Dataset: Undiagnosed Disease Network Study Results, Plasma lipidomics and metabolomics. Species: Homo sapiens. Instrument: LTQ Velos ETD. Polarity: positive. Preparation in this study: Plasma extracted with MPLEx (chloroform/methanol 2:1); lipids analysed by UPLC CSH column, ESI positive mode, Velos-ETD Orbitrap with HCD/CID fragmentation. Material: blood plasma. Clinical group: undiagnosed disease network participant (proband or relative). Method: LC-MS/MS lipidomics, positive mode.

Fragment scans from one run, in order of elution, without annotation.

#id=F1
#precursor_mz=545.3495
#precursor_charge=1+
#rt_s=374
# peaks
- 527.3354 100
- 526.4641 20
- 184.1002 19
- 485.2867 14
- 528.2404 13
- 415.3083 10
- 509.2265 10
- 491.3262 9
- 487.1296 9
- 451.0397 8
- 486.1744 8
- 357.1819 5
- 535.7894 5
- 447.2915 5
- 407.3070 5
- 499.2867 5
- 501.1783 5
- 489.0997 5
- 341.2190 5
- 387.2227 5
- 383.2207 4
- 502.5706 4

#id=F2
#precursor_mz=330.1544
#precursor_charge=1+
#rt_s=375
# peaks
- 207.1655 100
- 268.2876 78
- 313.2291 70
- 186.0653 39
- 269.2278 28
- 312.2208 25
- 311.2587 20
- 258.1694 16
- 145.0703 11
- 270.0758 10
- 302.9236 7
- 237.0595 7
- 254.2178 7
- 295.0784 6
- 256.1335 6
- 287.7017 4
- 137.0179 4
- 168.9691 4
- 192.2294 4
- 283.1850 4
- 165.2070 4
- 208.0363 3

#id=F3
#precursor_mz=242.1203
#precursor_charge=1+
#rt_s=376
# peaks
- 224.1363 100
- 225.0542 54
- 182.1568 34
- 168.0895 17
- 201.1823 12
- 196.1977 10
- 223.2323 10
- 151.1809 10
- 214.1297 10
- 183.1049 9
- 127.1552 8
- 147.0939 7
- 98.1266 7
- 128.0352 6
- 207.1821 6
- 158.1408 5
- 165.1388 5
- 218.8492 4
- 153.1214 4
- 198.0125 4
- 164.1730 4
- 180.1595 4

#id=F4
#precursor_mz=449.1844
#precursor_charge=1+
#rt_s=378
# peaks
- 242.9569 100
- 417.0853 32
- 146.9209 10
- 164.9770 4
- 431.3039 3
- 361.0485 3
- 212.9286 2
- 393.0500 2

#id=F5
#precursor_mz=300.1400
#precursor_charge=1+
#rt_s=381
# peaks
- 283.1057 100
- 282.2780 94
- 240.0969 25
- 284.0600 24
- 136.8893 16
- 300.1368 14
- 200.1001 13
- 253.1076 13
- 257.1082 11
- 208.0575 11
- 243.2034 10
- 168.0203 10
- 258.1862 7
- 216.0394 7
- 277.0191 6
- 247.2089 6
- 165.1872 5
- 150.0504 4
- 198.0097 4
- 201.1620 3
- 145.9154 3
- 106.0685 2

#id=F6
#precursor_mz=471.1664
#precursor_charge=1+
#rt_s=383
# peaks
- 434.3351 100
- 452.2775 77
- 453.3160 72
- 435.3773 57
- 471.1631 42
- 461.8471 28
- 454.3109 18
- 416.3542 17
- 425.4427 15
- 427.3464 13
- 411.4022 12
- 368.3888 11
- 424.3741 10
- 208.0368 10
- 462.6834 9
- 443.4238 9
- 353.2530 8
- 207.1046 8
- 417.3551 8
- 429.9999 7
- 191.1465 6
- 281.1714 5

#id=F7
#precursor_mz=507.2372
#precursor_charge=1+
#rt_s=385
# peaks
- 146.9818 100
- 371.1637 79
- 365.1982 76
- 489.3239 42
- 361.2725 36
- 184.0725 36
- 405.3014 33
- 383.2094 25
- 383.2547 20
- 342.0741 15
- 348.7131 13
- 476.0634 12
- 109.0417 11

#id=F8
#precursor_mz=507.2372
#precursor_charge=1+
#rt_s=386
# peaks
- 489.3123 100
- 488.3138 68
- 383.2130 39
- 498.7337 36
- 447.2672 33
- 365.0348 26
- 470.3673 23
- 371.0883 18
- 471.3488 14
- 475.2253 14
- 490.3474 13
- 446.5020 13
- 449.1922 12
- 391.3022 12
- 419.2102 11
- 448.2061 10
- 405.2914 8
- 414.4915 7
- 377.2914 7
- 146.9148 6
- 445.4013 6
- 476.3316 6

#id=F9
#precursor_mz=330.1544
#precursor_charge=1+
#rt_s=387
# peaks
- 268.2047 100
- 206.9964 89
- 313.1834 33
- 186.0105 21
- 269.1917 20
- 312.1736 13
- 311.2477 9
- 272.0425 9
- 258.1426 8
- 145.0912 6
- 254.1127 6
- 255.1776 6
- 271.2712 5
- 295.1293 5
- 270.1389 5
- 165.0953 4
- 284.0645 4
- 256.2167 4
- 73.0561 4
- 217.2697 3
- 302.8248 3
- 294.0547 3

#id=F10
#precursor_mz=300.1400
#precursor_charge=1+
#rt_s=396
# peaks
- 283.1634 100
- 282.1732 59
- 284.0643 44
- 254.1654 18
- 168.0576 16
- 240.0659 14
- 199.2085 13
- 113.9952 13
- 125.0234 10
- 214.0772 10
- 292.2161 10
- 163.1393 9
- 242.1004 9
- 166.9326 8
- 100.1148 7
- 245.0958 7
- 259.9148 6
- 267.9739 6
- 223.8149 5
- 256.2670 5
- 184.1861 4
- 226.1222 4

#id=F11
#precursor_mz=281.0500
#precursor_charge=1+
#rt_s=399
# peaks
- 263.2673 100
- 207.0856 50
- 245.2554 26
- 206.1196 18
- 151.0551 14
- 205.0488 14
- 262.2389 10
- 193.1463 8
- 264.2013 8
- 169.2190 7
- 235.2405 7
- 71.0908 7
- 183.1236 6
- 223.1706 6
- 137.1764 5
- 170.0457 5
- 155.1198 4
- 253.2149 4
- 150.0646 4
- 105.0264 4
- 125.0741 4
- 111.1222 4

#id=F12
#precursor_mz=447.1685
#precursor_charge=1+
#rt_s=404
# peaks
- 391.0367 100
- 392.0506 68
- 336.1555 51
- 335.0032 45
- 258.9822 42
- 429.2865 27
- 279.1615 27
- 430.2865 23
- 223.1170 19
- 280.0860 18
- 215.1088 14
- 272.1628 11
- 411.3821 11
- 216.0991 10
- 412.2724 10
- 224.0471 8
- 260.1155 8
- 241.0735 8
- 158.9631 6
- 176.9624 5
- 271.1487 5
- 209.2366 4

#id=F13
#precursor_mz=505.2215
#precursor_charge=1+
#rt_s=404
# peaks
- 469.4019 100
- 487.4139 68
- 468.3940 54
- 486.4033 44
- 445.2198 39
- 195.0030 32
- 446.2289 28
- 407.2543 26
- 445.4051 25
- 146.9818 25
- 371.3025 25
- 120.9662 24
- 95.0856 23
- 221.1496 22
- 477.4364 21
- 93.9100 21
- 118.9699 20
- 411.7247 19
- 147.8900 18
- 281.3025 18
- 343.2962 18
- 343.2642 17

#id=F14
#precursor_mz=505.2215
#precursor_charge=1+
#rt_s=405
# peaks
- 487.3047 100
- 469.3733 43
- 486.3966 37
- 468.3961 23
- 445.3951 21
- 488.2508 12
- 407.2821 9
- 444.5363 7
- 451.3272 7
- 347.3839 5
- 458.3827 4
- 364.2438 4
- 420.4294 4
- 473.3845 3
- 446.2992 3
- 403.3696 3
- 450.4205 3
- 375.2633 3
- 363.2701 3
- 351.2770 3
- 385.2403 3
- 389.3162 3

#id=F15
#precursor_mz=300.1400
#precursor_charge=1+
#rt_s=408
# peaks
- 282.2484 100
- 283.2252 50
- 240.1479 23
- 155.0260 20
- 137.0109 17
- 155.8595 15
- 153.9599 14
- 241.1627 14
- 205.1837 13
- 181.0993 12
- 264.1979 12
- 168.0126 11
- 186.1171 6
- 100.0961 5
- 220.1722 5
- 179.0678 3
- 126.9993 3
- 284.1074 3
- 106.0383 3
- 226.7815 2
- 110.0459 2

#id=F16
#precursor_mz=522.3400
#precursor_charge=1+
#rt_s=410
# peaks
- 504.3567 100
- 503.3575 41
- 184.0389 27
- 185.0605 10
- 186.0517 5
- 502.3488 3

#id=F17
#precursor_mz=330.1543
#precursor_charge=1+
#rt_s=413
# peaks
- 268.2525 100
- 207.2139 67
- 185.9835 33
- 269.2071 28
- 313.1292 22
- 330.1505 16
- 123.0094 15
- 289.0025 15
- 271.1640 14
- 312.3148 14
- 311.3480 11
- 272.2229 10
- 145.1124 8
- 255.2450 7
- 187.0193 7
- 295.1952 7
- 110.9699 7
- 258.1652 5
- 270.2318 5
- 256.1603 4
- 197.2495 4
- 297.2354 4

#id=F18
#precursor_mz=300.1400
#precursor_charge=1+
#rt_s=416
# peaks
- 282.1056 100
- 180.9715 58
- 283.2020 53
- 209.2107 18
- 269.0873 18
- 272.1093 17
- 255.1839 16
- 259.0662 13
- 157.9507 12
- 99.0002 10
- 171.0109 10
- 109.9397 9
- 265.1928 9
- 264.2459 9
- 166.1763 9
- 81.0406 8
- 199.1826 7
- 230.0977 7
- 90.0193 4
- 106.0770 4
- 163.9946 3
- 252.7950 3

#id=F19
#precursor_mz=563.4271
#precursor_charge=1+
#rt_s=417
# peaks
- 339.2506 100
- 563.4282 35
- 247.1670 12
- 283.1882 3

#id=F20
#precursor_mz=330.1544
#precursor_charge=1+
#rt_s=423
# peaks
- 268.3385 100
- 207.0679 90
- 186.0213 27
- 269.2835 25
- 313.2638 17
- 271.2210 15
- 312.2010 14
- 255.2059 11
- 256.0860 10
- 272.2671 9
- 289.2029 9
- 187.1976 7
- 145.0546 7
- 311.3735 6
- 254.2041 6
- 165.0818 5
- 295.0982 5
- 181.0465 5
- 270.1896 5
- 302.9724 5
- 260.2311 4
- 258.1891 4

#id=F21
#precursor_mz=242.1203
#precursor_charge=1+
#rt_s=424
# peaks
- 224.0422 100
- 182.1086 44
- 207.0665 22
- 225.1969 21
- 199.1538 18
- 200.0603 15
- 181.2105 14
- 211.8139 9
- 196.1477 9
- 200.9643 9
- 209.0329 8
- 205.1861 7
- 164.1316 6
- 166.0876 6
- 164.9774 6
- 197.1125 5
- 125.0363 5
- 206.0752 5
- 179.8341 4
- 113.1281 4
- 141.0257 3
- 107.1340 3

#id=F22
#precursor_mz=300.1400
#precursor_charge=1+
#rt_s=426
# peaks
- 283.1891 100
- 282.1886 59
- 112.0368 28
- 223.1779 9
- 228.1979 9
- 99.0809 8
- 208.0969 8
- 272.2584 7
- 139.1164 6
- 240.9300 5
- 258.9872 5
- 225.7387 5
- 281.1664 4
- 242.2124 4
- 240.2470 3
- 194.2111 3
- 265.0845 3
- 270.9564 3
- 164.9597 2
- 213.0229 2
- 123.0849 2
- 195.0276 2

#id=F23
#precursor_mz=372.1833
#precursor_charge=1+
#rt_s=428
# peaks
- 355.1803 100
- 354.2337 83
- 353.3120 49
- 186.0954 45
- 356.1259 32
- 330.3786 23
- 249.1497 23
- 315.2269 20
- 312.2032 20
- 313.1155 20
- 326.3816 18
- 259.1807 17
- 268.3346 16
- 337.2987 14
- 283.3129 12
- 245.1308 11
- 159.0751 11
- 111.0275 11
- 341.4217 11
- 291.2531 11
- 123.0770 10
- 121.0519 10

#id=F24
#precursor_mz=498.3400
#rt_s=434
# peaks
- 184.0732 100
- 185.0768 42
- 186.0776 32
- 498.3460 9
- 104.1068 5
- 480.3352 3

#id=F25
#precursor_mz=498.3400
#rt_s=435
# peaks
- 480.2803 100
- 183.9991 92
- 479.3082 43
- 184.9994 40
- 185.9987 25
- 478.3073 5
- 124.8743 2

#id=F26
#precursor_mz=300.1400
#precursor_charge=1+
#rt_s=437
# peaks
- 282.1709 100
- 283.1754 75
- 273.0487 22
- 258.1368 21
- 272.1576 18
- 259.2652 16
- 186.1339 14
- 240.2376 11
- 238.7544 11
- 208.0144 10
- 173.1161 10
- 267.1939 10
- 232.0166 10
- 142.9022 8
- 264.3090 8
- 256.1765 7
- 109.0383 7
- 253.2150 6
- 197.1001 5
- 157.9437 5
- 124.0592 5
- 171.1060 5

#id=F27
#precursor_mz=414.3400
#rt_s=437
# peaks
- 414.3367 100
- 301.1406 1

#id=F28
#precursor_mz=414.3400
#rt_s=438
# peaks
- 395.2696 100
- 396.3317 94
- 397.2284 64
- 301.1481 40
- 344.2235 21
- 326.8925 20
- 302.2299 17
- 189.0712 12
- 357.2781 11
- 354.2975 11
- 187.1280 11
- 109.0775 11
- 311.2742 10
- 372.3336 10
- 368.3125 10
- 329.3126 9
- 367.3899 9
- 356.3495 9
- 373.3296 9
- 227.0764 8
- 323.3800 8
- 362.0016 8

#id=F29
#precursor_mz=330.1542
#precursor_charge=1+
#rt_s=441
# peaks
- 207.0829 100
- 268.2346 74
- 186.0151 37
- 313.2143 36
- 269.2622 27
- 258.1575 13
- 311.2303 13
- 312.2566 11
- 270.1293 8
- 255.1284 8
- 272.2709 8
- 187.0692 7
- 289.1659 7
- 254.1734 6
- 171.1204 5
- 177.2108 5
- 302.9808 5
- 288.1654 5
- 145.0071 5
- 256.0627 4
- 266.9265 4
- 274.2861 4

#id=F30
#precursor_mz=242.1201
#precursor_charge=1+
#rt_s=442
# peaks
- 224.1251 100
- 182.1469 50
- 225.0847 44
- 200.0822 35
- 196.1216 23
- 153.1794 18
- 171.1839 16
- 169.1953 14
- 183.1360 11
- 200.8726 11
- 163.2134 9
- 205.1940 9
- 125.0143 8
- 214.2462 8
- 215.2056 7
- 199.0358 7
- 122.9436 6
- 184.0914 6
- 188.1451 6
- 121.0165 5
- 177.8060 5
- 98.0737 5

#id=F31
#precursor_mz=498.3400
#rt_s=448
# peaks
- 184.0733 100
- 498.3456 45
- 104.1068 43
- 185.0769 37
- 186.0777 21
- 105.1102 12
- 480.3355 11
- 479.3325 5

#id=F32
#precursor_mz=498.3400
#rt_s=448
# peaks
- 479.2599 100
- 480.2293 29
- 184.0010 25
- 184.9914 9
- 104.0563 6
- 105.0400 2

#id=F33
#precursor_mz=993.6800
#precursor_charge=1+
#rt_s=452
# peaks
- 184.0733 100
- 497.3431 68
- 104.1068 60
- 496.3400 47
- 498.3454 47
- 185.0770 18
- 105.1101 12
- 479.3326 10
- 478.3301 7
- 186.0777 6
- 480.3348 6
- 258.1103 3
- 124.9996 3

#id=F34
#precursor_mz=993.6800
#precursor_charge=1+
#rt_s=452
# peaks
- 497.2819 100
- 496.2957 70
- 498.2667 65
- 600.3998 26
- 601.3979 21
- 479.2814 19
- 478.2808 14
- 599.3840 12
- 480.2819 11
- 511.2736 6
- 512.2887 4
- 510.2858 3
- 934.6157 2

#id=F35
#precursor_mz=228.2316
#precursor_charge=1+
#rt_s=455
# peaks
- 193.1065 100
- 211.2108 98
- 158.0980 71
- 182.0935 59
- 116.0922 52
- 175.1546 47
- 144.1757 38
- 88.0985 36
- 184.0928 33
- 186.2177 28
- 114.1339 22
- 210.1806 21
- 170.2018 20
- 130.0121 9
- 85.0804 8
- 142.0845 8
- 100.0482 8
- 156.1241 7
- 115.1339 5

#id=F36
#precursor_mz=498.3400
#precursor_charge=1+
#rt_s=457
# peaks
- 184.0730 100
- 104.1067 42
- 185.0766 42
- 498.3449 34
- 186.0775 32
- 105.1100 17
- 480.3338 13
- 315.2794 3
- 106.1103 2

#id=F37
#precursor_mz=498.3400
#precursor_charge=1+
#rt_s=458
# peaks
- 480.2459 100
- 479.2514 43
- 183.9826 24
- 184.9796 11
- 186.0113 8
- 104.0300 6
- 478.3227 5
- 105.0191 3

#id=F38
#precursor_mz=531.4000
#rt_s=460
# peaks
- 184.0733 100
- 531.4035 65
- 104.1068 49
- 185.0769 37
- 186.0777 27
- 513.3940 14
- 105.1101 14

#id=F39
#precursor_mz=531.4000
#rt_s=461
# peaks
- 513.3945 100
- 512.4162 65
- 184.0402 32
- 185.0393 11
- 186.0289 6
- 511.4868 5

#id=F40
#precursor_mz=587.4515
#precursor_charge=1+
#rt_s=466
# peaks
- 529.3959 100
- 544.3812 15
- 569.4998 11
- 555.7808 10
- 551.4642 9
- 556.5297 4
- 528.2685 4
- 511.3677 4
- 530.1117 3
- 527.0336 3
- 545.5825 3
- 570.4928 2

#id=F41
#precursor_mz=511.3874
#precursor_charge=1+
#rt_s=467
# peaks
- 452.2762 100
- 451.3611 6
- 493.4717 3
- 184.0109 2
- 492.4065 2

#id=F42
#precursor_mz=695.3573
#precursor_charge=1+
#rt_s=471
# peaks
- 184.0623 100
- 676.7312 21
- 552.5886 14
- 677.6733 14
- 184.8198 13
- 525.4155 12
- 639.3976 12
- 686.8982 12
- 483.4095 11
- 620.1747 11
- 658.7767 10
- 395.4394 8
- 659.5801 8
- 547.3939 7
- 548.4247 7
- 665.5419 7
- 576.1775 6
- 634.6089 6
- 383.2439 6
- 563.5037 6
- 373.2437 6
- 653.9079 6

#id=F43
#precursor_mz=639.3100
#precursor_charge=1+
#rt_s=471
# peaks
- 583.2482 100
- 527.1861 27
- 582.2456 22
- 639.3123 19
- 526.1832 13
- 394.0894 8
- 395.0915 7
- 393.0859 4
- 338.0272 3
- 337.0234 3
- 359.2154 2
- 339.0273 2

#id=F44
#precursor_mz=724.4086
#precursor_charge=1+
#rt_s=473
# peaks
- 706.5174 100
- 659.3180 89
- 183.9838 86
- 638.2427 83
- 608.2569 59
- 637.3288 52
- 661.2815 48
- 694.0787 41
- 635.3672 39
- 503.8549 37
- 675.3657 33
- 687.2488 32
- 682.5233 32
- 565.2048 29
- 572.8303 27
- 684.4742 27
- 691.4200 26
- 374.9769 24
- 435.1998 22
- 391.1752 22
- 656.6463 20
- 179.1698 20

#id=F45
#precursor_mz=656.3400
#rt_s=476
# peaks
- 473.3248 100
- 597.3149 96
- 583.2444 54
- 639.3055 48
- 184.0719 44
- 234.1612 28
- 351.9251 27
- 124.8497 25
- 154.1671 24
- 354.6961 24
- 176.8665 23
- 344.1422 23
- 191.1456 23
- 174.8125 23
- 275.2735 22
- 159.9907 20

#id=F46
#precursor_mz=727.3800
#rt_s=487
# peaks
- 669.3312 100
- 613.2681 36
- 727.3873 31
- 369.1831 10
- 184.0739 3
- 557.2115 3
- 511.0014 3
- 338.0769 2
- 455.1204 2
- 316.8625 2
- 456.5323 2
- 326.3668 2

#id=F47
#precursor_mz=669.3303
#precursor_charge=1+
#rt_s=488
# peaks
- 613.2688 100
- 369.1827 97
- 557.2065 52
- 669.3316 49
- 313.1200 28
- 181.0262 16
- 283.1094 11
- 245.0940 7
- 383.1984 4
- 501.1441 3
- 339.1720 3
- 189.0312 3
- 227.0468 3
- 353.1880 2

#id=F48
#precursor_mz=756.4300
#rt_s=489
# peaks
- 669.3312 100
- 613.2668 30
- 756.4374 27
- 369.1830 9
- 215.9728 5
- 540.7231 5
- 439.1978 4
- 437.8147 4
- 319.8735 4
- 202.8106 4
- 217.1629 4
- 90.0727 4
- 93.9614 3

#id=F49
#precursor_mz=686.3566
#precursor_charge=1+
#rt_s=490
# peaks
- 184.0732 100
- 386.2097 99
- 401.2091 90
- 230.0945 32
- 255.2323 28
- 571.4009 23
- 501.1265 19
- 488.7634 17
- 624.9459 15
- 345.2029 14
- 601.0856 14
- 147.0864 14
- 115.1336 13
- 141.1752 13

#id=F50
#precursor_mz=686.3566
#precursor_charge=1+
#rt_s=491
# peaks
- 669.2236 100
- 386.1863 5
- 401.1444 5
- 651.0942 2
- 628.3746 2

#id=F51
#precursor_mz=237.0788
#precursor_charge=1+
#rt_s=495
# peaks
- 219.1228 100
- 104.0376 58
- 218.1872 19
- 179.1521 16
- 201.0523 13
- 159.0857 12
- 209.9885 7
- 123.0662 7
- 137.1347 6
- 161.0669 6
- 191.0987 6
- 209.2376 6
- 194.9660 5
- 153.1295 5
- 109.0172 5
- 125.0621 4
- 135.0878 4
- 127.0675 4
- 196.1923 3
- 219.9190 3
- 121.1065 3
- 95.0893 2

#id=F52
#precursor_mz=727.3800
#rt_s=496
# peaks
- 669.3312 100
- 613.2675 33
- 727.3876 25
- 369.1827 10
- 429.0844 5
- 688.4081 4
- 178.1482 4
- 391.9431 4
- 123.1244 4
- 492.6855 4

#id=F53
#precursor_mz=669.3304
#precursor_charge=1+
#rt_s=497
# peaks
- 369.1826 100
- 613.2685 87
- 557.2064 53
- 669.3312 40
- 313.1199 33
- 181.0261 20
- 283.1092 13
- 245.0939 7
- 227.0468 4
- 189.0312 4
- 383.1984 3
- 501.1450 3
- 339.1717 3
- 353.1885 2

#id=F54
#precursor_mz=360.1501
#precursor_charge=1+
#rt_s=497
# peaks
- 283.0638 100
- 320.8544 82
- 330.8497 51
- 269.9657 26
- 329.0851 25
- 229.9240 15
- 269.0483 10
- 271.9638 8
- 328.8522 7
- 329.8518 7
- 302.8432 6
- 190.9916 6
- 300.8313 5
- 227.7857 5
- 209.2226 5
- 155.1554 5
- 136.0848 5
- 343.2591 5
- 306.0242 5
- 202.0134 5
- 176.2224 5
- 121.1563 4

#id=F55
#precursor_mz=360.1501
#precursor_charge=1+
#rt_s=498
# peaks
- 343.1455 100
- 342.2448 22
- 283.0899 12
- 300.0368 6
- 300.9350 6
- 284.0273 4
- 237.0878 4
- 227.1160 3
- 172.1919 3
- 311.0357 3
- 332.3626 3
- 344.2584 3
- 285.0508 3
- 258.1108 2
- 121.9498 2
- 302.1183 2
- 129.0555 2

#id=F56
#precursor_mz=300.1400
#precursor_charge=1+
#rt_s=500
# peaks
- 282.2657 100
- 283.2302 29
- 300.1359 16
- 239.8666 14
- 264.3299 10
- 197.2368 8
- 265.2365 7
- 283.9540 5
- 258.7854 5
- 258.0255 4
- 91.0133 4
- 188.1955 3
- 244.1481 2
- 187.1379 2

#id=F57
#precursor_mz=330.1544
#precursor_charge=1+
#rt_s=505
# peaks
- 207.0926 100
- 313.2174 61
- 186.0724 42
- 268.2102 35
- 269.3120 21
- 272.2452 15
- 311.3344 12
- 258.0491 10
- 270.2251 9
- 203.2220 8
- 145.0383 8
- 271.2828 7
- 254.2839 6
- 187.0365 5
- 134.9146 5
- 169.9948 5
- 256.2337 4
- 253.1487 4
- 183.0182 4
- 73.0795 4
- 288.1427 4
- 207.8748 4

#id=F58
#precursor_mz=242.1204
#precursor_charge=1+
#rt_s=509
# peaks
- 224.1953 100
- 182.1180 61
- 225.2616 35
- 223.2169 15
- 198.1120 14
- 183.0324 11
- 155.0103 9
- 167.0041 9
- 139.9541 8
- 200.1086 7
- 172.1087 7
- 200.9342 6
- 195.1786 6
- 123.0126 6
- 187.0858 5
- 205.0331 5
- 206.1258 4
- 159.1534 4
- 230.2071 3
- 135.0844 3
- 110.1246 3
- 185.0720 3

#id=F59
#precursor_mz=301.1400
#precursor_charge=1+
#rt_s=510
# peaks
- 301.1434 100
- 240.2324 3
- 245.0765 1

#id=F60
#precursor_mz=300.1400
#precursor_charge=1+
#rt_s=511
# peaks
- 283.1799 100
- 282.2297 90
- 264.2204 35
- 254.1024 17
- 227.2604 14
- 257.8373 11
- 232.9761 9
- 168.1121 8
- 243.1981 8
- 255.0818 7
- 211.1488 6
- 198.1283 5
- 100.0436 4
- 107.9355 4
- 244.2417 3
- 213.1160 3
- 210.2611 3
- 180.1237 2

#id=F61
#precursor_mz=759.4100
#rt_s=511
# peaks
- 401.2089 100
- 701.3591 45
- 184.0735 13
- 245.0938 9
- 241.0619 6
- 371.1981 5
- 301.1554 4
- 661.4350 2
- 185.0767 2

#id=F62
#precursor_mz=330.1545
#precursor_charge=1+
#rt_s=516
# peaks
- 207.0655 100
- 268.3257 40
- 185.9957 40
- 312.2886 37
- 313.2148 24
- 258.2088 15
- 311.2347 10
- 145.0255 10
- 272.1789 8
- 256.1647 8
- 255.1217 8
- 271.3266 6
- 242.1127 5
- 186.9834 5
- 270.3044 5
- 254.3201 5
- 183.1123 4
- 165.1472 4
- 274.1411 4
- 155.1578 4
- 136.9778 4
- 217.7786 3

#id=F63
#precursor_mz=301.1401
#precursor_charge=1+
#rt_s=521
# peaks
- 301.1435 100
- 240.2326 2
